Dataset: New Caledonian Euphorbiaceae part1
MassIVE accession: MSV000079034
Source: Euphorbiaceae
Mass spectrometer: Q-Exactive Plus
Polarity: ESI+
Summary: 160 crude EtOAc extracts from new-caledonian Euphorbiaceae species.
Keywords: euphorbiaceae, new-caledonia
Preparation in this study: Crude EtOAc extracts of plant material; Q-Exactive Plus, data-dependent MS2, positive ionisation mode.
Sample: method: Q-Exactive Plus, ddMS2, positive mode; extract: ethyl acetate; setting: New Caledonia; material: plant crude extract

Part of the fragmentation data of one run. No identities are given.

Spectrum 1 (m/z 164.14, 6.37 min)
strong (>30%): 113.964 164.143
medium (5-30%): 72.938 90.948 131.974
weak (<5%): 55.935 71.930 81.070 89.940 99.948 100.025 107.086 114.966 115.943 119.085 133.954 135.104 140.973 140.984 154.990

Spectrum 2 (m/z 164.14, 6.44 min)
strong (>30%): 113.964 164.143
medium (5-30%): 72.938 90.948 131.974
weak (<5%): 65.073 67.055 71.930 81.070 89.940 99.949 100.024 107.086 114.966 115.943 121.101 133.953 135.104 140.973 140.984 154.990

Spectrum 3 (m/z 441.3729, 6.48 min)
strong (>30%): 81.070 95.086 99.081 107.086 109.101 121.101 123.117 125.096 135.117 147.117
medium (5-30%): 67.055 69.070 71.086 83.086 89.060 93.070 97.101 102.091 105.070 119.085 127.112 133.101 137.132 145.101 149.132 159.116 161.132 163.148 173.132 175.148 177.164 187.148 189.163 201.164 203.179 217.195

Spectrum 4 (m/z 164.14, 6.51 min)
strong (>30%): 113.964 164.143
medium (5-30%): 72.938 90.948 131.974
weak (<5%): 55.935 63.964 71.930 81.070 93.070 95.086 99.948 100.025 107.085 107.950 108.959 114.966 115.943 119.086 121.101 133.953 135.104 140.972 140.984 154.991

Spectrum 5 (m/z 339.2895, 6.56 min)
strong (>30%): 67.055 71.086 81.070 85.102 95.086 99.081 109.101 113.096
medium (5-30%): 55.055 57.071 64.096 69.070 79.055 83.086 85.065 91.055 93.070 97.065 97.102 105.070 107.086 119.086 121.101 123.117 133.101 135.117 137.133 149.132 159.116 161.132 173.132 175.148 193.159 209.190 271.242 307.263

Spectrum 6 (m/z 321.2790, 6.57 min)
strong (>30%): 67.055 81.070 95.086 109.101
medium (5-30%): 55.055 63.967 69.070 79.055 83.086 93.070 107.086 121.101 123.117 135.117 137.133 149.132 151.148
weak (<5%): 68.058 82.074 85.065 91.055 96.089 97.102 110.105 119.086 123.081 131.086 133.101 137.096 145.101 147.117 159.117 163.148 173.132 187.148 289.252

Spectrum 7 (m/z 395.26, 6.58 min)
strong (>30%): 98.097 311.117
medium (5-30%): 182.154 312.120
weak (<5%): 57.071 64.901 69.070 85.065 96.081 99.100 174.990 189.006 201.041 205.076 294.091

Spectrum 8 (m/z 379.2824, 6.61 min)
strong (>30%): 379.282
medium (5-30%): 63.905 63.909 377.177
weak (<5%): 89.060 265.089 298.142 362.201

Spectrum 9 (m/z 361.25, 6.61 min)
strong (>30%): 67.055 81.070 95.086 109.101 129.018
medium (5-30%): 55.055 57.071 69.070 71.086 83.086 85.065 85.102 91.055 93.070 97.102 99.081 107.086 110.105 113.097 119.086 121.101 123.117 131.085 133.101 135.117 137.133 139.003 145.101 149.133 157.013 161.133 173.133 175.148 185.081 307.263
weak (<5%): 159.117

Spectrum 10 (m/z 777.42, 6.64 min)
strong (>30%): 189.006 199.027 379.195 381.195
medium (5-30%): 145.016 167.037 170.995 174.990 181.053 183.032 185.011 187.027 195.069 201.042 203.022 213.042 217.038 225.043 227.058 229.073 239.058 239.095 243.090 253.072 253.111 255.090 257.105 269.105 281.106 297.101 349.185 361.181 363.184 378.198 380.197 382.198

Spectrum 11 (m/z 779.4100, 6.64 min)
strong (>30%): 189.006 199.027 381.195 382.197 383.190
medium (5-30%): 64.076 170.995 174.991 176.985 181.052 183.032 185.011 187.008 187.025 191.001 201.023 203.022 205.017 213.042 215.039 217.038 229.074 239.059 239.094 243.090 245.085 253.075 255.090 257.080 257.107 259.101 297.100 363.185 379.194 380.200 384.191

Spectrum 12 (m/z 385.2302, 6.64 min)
strong (>30%): 64.083 347.256 348.260
medium (5-30%): 57.065 65.976 178.983 290.778 349.263 363.804 382.114

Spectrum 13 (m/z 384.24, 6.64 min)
strong (>30%): 347.257 348.260
medium (5-30%): 77.998 82.011 132.996 139.074 147.011 155.016 172.991 176.985 183.048 191.001 201.022 206.928 338.380

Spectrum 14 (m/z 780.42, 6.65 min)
strong (>30%): 185.011 189.006 191.002 199.027 381.195 382.198 383.190
medium (5-30%): 145.016 170.996 172.991 174.991 176.986 181.052 187.007 201.023 203.022 205.017 213.042 215.039 229.072 239.058 239.093 241.091 243.090 245.085 253.074 253.111 255.089 257.081 257.108 259.101 297.100 363.184 365.180 379.194 384.193

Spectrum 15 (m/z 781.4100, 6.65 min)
strong (>30%): 184.074 189.006 191.002 201.023 245.085 381.195 382.198 383.190 384.193
medium (5-30%): 86.097 147.012 170.996 172.991 174.990 176.986 185.011 187.007 189.023 199.027 203.022 205.017 213.042 215.038 217.036 231.069 241.090 243.090 255.068 255.090 257.082 257.109 259.102 271.101 299.096 365.180 385.190

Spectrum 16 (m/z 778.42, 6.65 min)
strong (>30%): 189.006 199.027 379.194 381.195
medium (5-30%): 145.016 167.037 170.995 174.991 181.053 183.032 185.011 187.027 191.002 201.023 201.043 203.022 211.064 213.043 217.038 225.042 227.058 229.073 239.059 239.095 243.090 253.074 253.110 255.090 257.106 269.106 281.107 297.100 363.184 380.198 382.198 383.190

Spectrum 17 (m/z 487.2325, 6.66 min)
strong (>30%): 487.232
medium (5-30%): 142.939 367.283 407.275
weak (<5%): 319.222 367.240 368.287 383.279 408.279

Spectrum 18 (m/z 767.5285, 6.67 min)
strong (>30%): 365.267 605.404
medium (5-30%): 64.095 138.029 211.059 349.200 369.239 421.294 437.290 493.316 606.408
weak (<5%): 64.091 72.082 95.086 118.087 198.051 207.100 253.105 295.152 337.236 366.271 370.241 379.210 393.261 422.296 465.285 494.319 507.330 521.346 535.361 563.389 577.404 593.402 619.415 649.428 749.518

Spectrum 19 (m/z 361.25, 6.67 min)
strong (>30%): 67.055 81.070 95.086 109.102
medium (5-30%): 55.055 69.070 71.086 83.086 93.070 97.102 99.081 107.086 121.102 123.117 137.133 149.133 161.133
weak (<5%): 56.963 57.071 87.116 91.055 133.101 135.117 173.133 175.148 316.946

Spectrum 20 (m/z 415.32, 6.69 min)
strong (>30%): 81.070 95.086 107.086 109.102 119.086 121.101 133.101 135.080 135.117 147.117 149.132 159.117 161.133 163.148 173.133 177.128 189.164 191.143 205.159 379.194
medium (5-30%): 64.084 93.070 123.117 145.101 163.112 175.148 177.163 181.122 187.148 195.138 201.164 207.174 209.153 219.174 379.299 397.310

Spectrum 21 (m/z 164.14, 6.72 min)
strong (>30%): 113.964 164.143
medium (5-30%): 72.938 90.948 131.974
weak (<5%): 64.059 67.055 71.930 81.070 89.940 93.070 95.086 99.948 100.025 107.086 108.959 109.101 114.965 115.943 119.086 121.101 133.954 135.104 140.973 140.984 147.117 154.990

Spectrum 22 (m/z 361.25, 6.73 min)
strong (>30%): 64.052 67.055 81.070 95.086 109.101
medium (5-30%): 55.055 69.070 71.086 83.086 91.055 93.070 97.102 99.081 105.070 107.086 121.101 123.117 133.100 135.117 137.132 149.132
weak (<5%): 57.071 79.055 82.074 85.065 97.065 111.117 113.096 119.086 123.080 129.017 131.085 159.116 161.132 173.132 177.127

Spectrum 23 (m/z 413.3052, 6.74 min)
strong (>30%): 81.070 95.086 107.086 109.101 119.086 121.101 133.101 135.117 145.101 147.117 149.132 159.117 161.132 191.143 201.164
medium (5-30%): 57.070 69.070 83.049 93.070 101.060 105.070 123.117 131.085 135.080 157.101 163.148 173.132 175.148 185.132 187.148 199.148 203.143 209.153 213.163 217.158 395.294

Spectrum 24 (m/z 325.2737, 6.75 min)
strong (>30%): 67.055 71.086 81.070 95.086 99.081
medium (5-30%): 55.055 65.076 69.070 83.086 85.101 91.055 93.070 97.101 105.070 107.086 109.101 119.086 121.101 123.117 127.112 133.101 135.117 147.116 149.133 175.148 193.159
weak (<5%): 57.071 79.055 137.132 145.101 159.117 161.132 173.132 223.144 271.241 289.253

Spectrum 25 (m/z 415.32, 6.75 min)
strong (>30%): 63.978 81.070 93.070 95.086 107.086 109.101 119.086 121.101 133.101 135.117 147.117 149.132 159.117 161.133 163.112 173.132 177.127 191.143 205.159
medium (5-30%): 63.982 67.055 83.086 105.070 123.117 135.080 145.101 163.148 175.147 177.163 187.148 189.164 195.138 201.164 207.174 379.194 397.310

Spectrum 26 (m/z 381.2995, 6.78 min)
strong (>30%): 67.055 81.070 93.070 95.086 109.101 189.005
medium (5-30%): 55.055 57.034 57.071 69.070 71.086 79.054 83.086 85.102 91.054 97.101 99.081 105.070 107.086 113.096 119.086 121.101 123.117 131.000 133.101 135.117 145.016 161.132 174.990 183.031 185.010 187.026 199.026 203.021 243.089 257.105

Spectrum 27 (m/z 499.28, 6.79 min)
strong (>30%): 463.303
medium (5-30%): 347.256 403.280 464.306
weak (<5%): 51.978 67.055 81.070 86.097 95.086 102.940 107.085 147.116 219.143 419.231

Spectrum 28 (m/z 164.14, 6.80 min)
strong (>30%): 113.964 164.143
medium (5-30%): 72.938 90.948 131.974
weak (<5%): 55.935 63.885 71.930 81.070 89.940 93.070 95.086 99.948 100.025 107.086 107.951 108.959 114.966 115.943 119.086 121.101 133.953 135.104 140.972 140.984 149.120 154.990

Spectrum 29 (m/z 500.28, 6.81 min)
strong (>30%): 463.303 464.307
medium (5-30%): 347.256 403.281
weak (<5%): 55.081 81.070 85.102 86.097 93.070 95.086 117.055 121.101 348.258 352.972 404.285 448.026 465.307

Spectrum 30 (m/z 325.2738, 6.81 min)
strong (>30%): 63.886 67.055 69.070 71.086 81.070 83.086 95.086 109.101
medium (5-30%): 55.055 57.071 63.883 79.054 85.101 91.054 93.070 97.065 97.101 99.081 105.070 107.086 113.096 119.086 121.101 123.117 133.101 135.117 141.127 147.116 161.133 175.149 223.144
weak (<5%): 85.065 111.081 137.132 145.101 295.200

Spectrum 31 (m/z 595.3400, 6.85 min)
strong (>30%): 511.271 529.282 531.298
medium (5-30%): 480.216 495.240 496.247 512.275 513.252 530.285 532.303
weak (<5%): 81.070 95.086 245.085 255.052 257.068 294.075 303.089 309.099 465.266 481.219 494.230 497.250 515.267 530.365 571.324 572.329

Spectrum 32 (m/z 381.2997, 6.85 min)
strong (>30%): 67.055 69.070 71.086 81.070 93.070 95.086 109.101
medium (5-30%): 55.055 57.034 57.071 79.055 83.086 85.102 91.054 97.065 97.101 99.081 105.070 107.086 113.096 119.086 121.101 123.117 131.086 133.102 135.117 145.101 147.117 149.132 159.117 161.133 163.148 173.133 175.148 189.005 289.252

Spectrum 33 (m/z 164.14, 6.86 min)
strong (>30%): 113.964 164.143
medium (5-30%): 72.938 90.948 131.974
weak (<5%): 55.935 64.063 71.930 81.070 89.940 99.948 100.025 107.086 107.951 108.959 114.966 115.943 133.953 135.104 154.990

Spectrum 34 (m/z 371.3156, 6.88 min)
strong (>30%): 67.055 81.070 95.086 109.101
medium (5-30%): 55.055 57.071 64.055 69.070 71.086 79.055 83.086 85.102 93.070 97.101 99.081 107.086 113.096 119.086 121.101 123.117 133.101 135.117 137.132 145.101 147.116 149.132 161.132 175.148 179.143 268.264 283.262
weak (<5%): 64.052 91.054 96.089 97.065 105.070

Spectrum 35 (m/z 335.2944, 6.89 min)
strong (>30%): 67.055 81.070 95.086 109.101
medium (5-30%): 55.055 69.070 79.055 83.086 93.070 96.089 97.101 107.086 121.101 123.117 133.101 135.117 137.132 151.148
weak (<5%): 57.070 82.074 91.055 97.065 105.070 110.105 119.086 131.085 137.096 145.101 147.117 149.132 159.116 161.132 173.132 187.148 201.164 289.253

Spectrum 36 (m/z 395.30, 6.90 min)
strong (>30%): 98.097 311.117
medium (5-30%): 182.154 312.119 395.303
weak (<5%): 57.071 64.035 64.038 67.055 69.070 71.086 81.070 85.065 89.060 93.070 95.086 96.081 99.100 107.086 109.102 161.133 294.091 329.197

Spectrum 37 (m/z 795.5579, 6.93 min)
strong (>30%): 365.266 421.292 493.313
medium (5-30%): 79.016 83.011 95.086 123.078 138.029 139.036 153.052 184.073 211.057 221.151 251.161 262.252 295.150 305.245 323.182 349.198 366.270 397.255 422.297 437.288 461.326 494.316 507.329 535.360 549.375 563.390 633.429 677.457 795.548
weak (<5%): 153.088 379.206 521.343 550.377

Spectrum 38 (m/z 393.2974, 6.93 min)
strong (>30%): 393.297
weak (<5%): 57.070 83.086 111.913 150.041 217.036 373.925

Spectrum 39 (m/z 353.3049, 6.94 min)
strong (>30%): 67.055 71.086 81.070 85.102 95.086 99.081 109.101
medium (5-30%): 55.055 57.071 69.071 79.055 83.086 91.055 93.070 97.102 105.070 107.086 113.096 119.086 121.101 123.117 133.101 135.117 147.116 149.132 159.117 161.133 163.148 173.132 175.148 179.144 193.159 209.190 307.262
weak (<5%): 137.133 145.101

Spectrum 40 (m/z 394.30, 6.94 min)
strong (>30%): 98.097 311.117 394.301
medium (5-30%): 57.071 182.154 317.180
weak (<5%): 67.055 69.070 71.086 81.070 83.086 85.102 89.060 95.086 96.081 105.070 107.086 109.101 133.086 214.028 293.108 294.090 311.081
